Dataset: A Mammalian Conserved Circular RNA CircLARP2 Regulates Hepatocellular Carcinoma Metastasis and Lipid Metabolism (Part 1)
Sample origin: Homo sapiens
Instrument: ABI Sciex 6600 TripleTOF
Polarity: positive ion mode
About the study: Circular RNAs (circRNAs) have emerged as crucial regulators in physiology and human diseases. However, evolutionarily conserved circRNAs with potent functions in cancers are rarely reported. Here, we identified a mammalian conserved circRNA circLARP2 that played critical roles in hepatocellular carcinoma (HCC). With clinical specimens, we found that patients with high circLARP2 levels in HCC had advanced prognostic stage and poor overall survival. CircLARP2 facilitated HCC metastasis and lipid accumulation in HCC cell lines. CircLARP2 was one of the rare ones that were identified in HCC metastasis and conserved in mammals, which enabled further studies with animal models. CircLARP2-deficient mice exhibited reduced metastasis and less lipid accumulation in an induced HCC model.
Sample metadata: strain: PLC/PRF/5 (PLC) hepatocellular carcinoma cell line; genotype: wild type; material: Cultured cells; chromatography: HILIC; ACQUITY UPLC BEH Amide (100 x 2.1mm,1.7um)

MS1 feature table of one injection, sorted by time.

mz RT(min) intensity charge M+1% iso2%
765.731 17.75 4.1e6 1 49 -
829.701 17.75 2.9e6 - - -
286.237 17.75 1.6e6 - - -
865.761 17.76 1.8e7 1 63 -
970.875 17.76 8.9e6 1 64 -
915.774 17.76 6.4e6 - - -
965.869 17.76 4.0e6 - - -
522.354 17.76 2.9e6 - - -
844.741 17.76 2.2e6 - - -
279.231 17.76 1.7e6 - - -
653.549 17.77 2.5e7 1 46 -
679.564 17.77 2.1e7 1 45 -
846.789 17.77 1.5e7 1 55 -
843.778 17.77 1.3e7 1 52 -
968.862 17.77 1.1e7 1 67 -
628.536 17.77 8.9e6 - - -
820.773 17.77 8.7e6 1 54 -
872.804 17.77 8.7e6 1 59 -
941.789 17.77 7.8e6 1 66 -
537.486 17.77 6.7e6 1 44 -
383.366 17.77 5.3e6 - - -
695.574 17.77 4.3e6 - - -
851.744 17.77 4.0e6 - - -
898.820 17.77 3.8e6 1 66 -
615.568 17.77 3.3e6 - - -
950.849 17.77 2.0e6 - - -
761.586 17.77 1.8e6 - - -
217.106 17.77 1.7e6 - - -
1324.184 17.78 1.5e7 1 104 51
924.835 17.78 4.8e6 1 80 -
870.797 17.78 2.9e6 - - -
896.878 17.78 2.2e6 - - -
367.335 17.78 2.0e6 - - -
935.801 17.80 2.6e7 - - -
912.835 17.80 2.0e7 - - -
613.554 17.80 1.1e7 1 40 -
615.533 17.80 2.9e6 - - -
271.241 17.80 5.4e6 - - -
207.210 17.80 4.6e6 - - -
663.606 17.80 3.7e6 - - -
273.257 17.81 2.0e7 1 28 -
1302.205 17.81 1.3e7 1 86 50
651.606 17.81 1.1e7 1 54 -
261.257 17.81 1.0e7 - - -
299.272 17.81 9.9e6 - - -
327.304 17.81 6.3e6 - - -
235.241 17.81 5.5e6 - - -
696.660 17.81 5.2e6 1 55 -
381.350 17.81 4.1e6 - - -
248.245 17.81 3.3e6 - - -
1015.944 17.81 2.9e6 - - -
664.456 17.81 2.6e6 - - -
233.226 17.82 2.2e7 1 24 -
203.179 17.82 1.7e7 - - -
313.288 17.82 1.3e7 - - -
245.226 17.82 1.2e7 - - -
925.761 17.82 7.9e6 - - -
255.210 17.82 6.4e6 - - -
241.194 17.82 3.9e6 - - -
231.210 17.82 3.7e6 - - -
951.775 17.82 3.7e6 - - -
386.377 17.82 2.8e6 - - -
201.163 17.83 2.0e7 - - -
217.195 17.83 1.5e7 - - -
219.210 17.83 1.5e7 - - -
285.257 17.83 7.5e6 - - -
737.694 17.83 6.3e6 1 56 -
221.226 17.83 6.1e6 - - -
914.829 17.83 5.0e6 - - -
204.182 17.83 4.5e6 - - -
912.793 17.83 2.3e6 - - -
229.194 17.84 2.5e7 - - -
247.241 17.84 2.2e7 - - -
575.538 17.84 1.7e7 1 42 -
642.617 17.84 1.4e7 1 31 -
1345.248 17.84 7.9e6 1 101 59
1276.191 17.84 7.5e6 - - -
205.195 17.84 7.2e6 - - -
216.182 17.84 7.2e6 - - -
989.928 17.84 4.7e6 - - -
831.777 17.84 3.4e6 1 77 -
694.648 17.86 1.6e7 1 46 -
1278.197 17.86 2.6e6 - - -
938.850 17.87 2.1e7 1 71 -
848.805 17.87 2.1e7 1 76 22
1267.199 17.87 1.0e7 1 104 32
659.595 17.87 9.6e6 - - -
625.517 17.87 7.1e6 1 41 -
895.808 17.87 5.3e6 1 67 -
805.762 17.87 3.8e6 - - -
822.789 17.88 2.5e7 1 55 -
657.580 17.88 2.2e7 1 46 -
523.507 17.88 2.1e7 1 26 -
634.580 17.88 9.5e6 - - -
639.570 17.88 9.1e6 1 60 -
720.664 17.88 8.4e6 1 57 -
988.923 17.88 8.3e6 - - -
962.906 17.88 6.8e6 1 53 -
949.894 17.88 4.6e6 - - -
796.773 17.88 4.5e6 - - -
1014.940 17.88 3.7e6 - - -
857.754 17.90 9.5e6 1 73 -
921.822 17.90 6.7e6 1 57 -
899.744 17.90 5.0e6 1 76 -
926.763 17.90 4.5e6 - - -
936.801 17.91 1.5e7 - - -
913.839 17.91 1.3e7 - - -
961.817 17.91 6.5e6 - - -
266.284 17.91 5.7e6 - - -
725.619 17.91 3.5e6 - - -
699.603 17.91 3.4e6 - - -
917.790 17.91 2.7e6 - - -
367.283 17.91 2.7e6 - - -
256.263 17.91 2.6e6 - - -
652.536 17.91 2.5e6 - - -
951.775 17.91 2.5e6 - - -
746.679 17.92 2.5e7 1 63 22
240.268 17.92 1.8e7 1 16 -
751.634 17.92 1.1e7 1 61 -
1032.893 17.92 4.5e6 1 68 -
1333.247 17.92 3.6e6 1 129 -
683.595 17.92 3.1e6 - - -
866.814 17.93 2.5e7 - - -
839.745 17.93 2.5e7 1 71 -
865.761 17.93 2.4e7 1 63 -
808.773 17.93 2.2e7 1 51 -
629.549 17.93 2.1e7 1 50 -
813.728 17.93 6.9e6 1 46 -
891.776 17.93 6.8e6 - - -
1307.231 17.93 6.1e6 1 101 47
1006.878 17.93 3.8e6 1 73 -
1011.908 17.93 3.5e6 - - -
685.610 17.93 2.2e6 - - -
976.920 17.93 2.2e6 - - -
524.475 17.93 2.0e6 - - -
301.288 17.94 5.5e6 - - -
602.521 17.94 4.1e6 - - -
1033.965 17.94 2.5e6 - - -
967.882 17.94 2.4e6 - - -
923.800 17.94 2.0e7 1 54 16
1008.892 17.94 1.7e7 1 68 -
1034.908 17.94 1.2e7 1 91 -
949.816 17.94 1.1e7 1 60 24
897.784 17.94 1.1e7 1 76 25
777.651 17.94 8.6e6 1 58 -
687.602 17.94 6.8e6 1 55 -
926.851 17.94 3.1e6 1 85 -
939.775 17.94 3.0e6 - - -
591.533 17.96 2.4e7 1 52 -
772.695 17.96 2.0e7 1 61 13
972.889 17.96 1.8e7 1 56 -
593.549 17.96 1.7e7 1 43 -
617.549 17.96 1.6e7 1 49 -
867.819 17.96 1.5e7 1 36 -
893.790 17.96 1.2e7 1 69 -
617.584 17.96 9.6e6 1 52 -
565.518 17.96 7.5e6 1 49 -
1060.925 17.96 6.6e6 1 76 64
932.900 17.96 5.3e6 - - -
677.548 17.96 3.2e6 - - -
953.871 17.96 2.5e6 - - -
970.877 17.97 2.1e7 1 70 -
916.869 17.97 1.3e7 1 79 -
871.810 17.97 1.1e7 1 70 26
1707.607 17.97 4.6e6 1 103 95
705.580 17.97 2.5e6 - - -
998.906 17.97 2.4e6 - - -
307.299 17.97 2.1e6 - - -
798.710 17.98 2.5e7 1 60 19
1681.593 17.98 1.1e7 1 113 61
964.867 17.98 9.2e6 1 86 -
920.898 17.98 8.8e6 1 72 -
655.564 17.98 6.3e6 1 42 -
682.648 17.98 6.2e6 1 59 -
1686.545 17.98 6.0e6 1 121 62
947.922 17.98 4.3e6 - - -
937.842 17.98 4.1e6 - - -
1348.267 17.98 3.4e6 - - -
671.596 17.98 3.2e6 - - -
1655.575 17.99 1.1e7 1 120 73
906.885 17.99 8.7e6 1 60 -
883.749 17.99 7.6e6 1 68 -
509.492 17.99 5.3e6 - - -
1712.565 17.99 3.8e6 1 117 -
936.838 17.99 3.1e6 - - -
217.921 17.99 1.9e6 - - -
793.762 18.00 2.0e7 1 64 20
1660.532 18.00 7.2e6 1 114 79
1629.561 18.00 5.9e6 1 116 -
1634.516 18.00 4.5e6 1 93 53
536.511 18.00 4.5e6 - - -
831.719 18.00 2.7e6 1 69 -
895.885 18.00 2.3e6 - - -
566.554 18.02 2.3e7 1 19 -
857.733 18.02 9.3e6 1 55 -
900.837 18.02 4.8e6 - - -
803.666 18.02 3.8e6 1 59 -
761.587 18.02 2.8e6 - - -
894.881 18.02 2.4e6 - - -
695.574 18.03 1.9e7 1 52 -
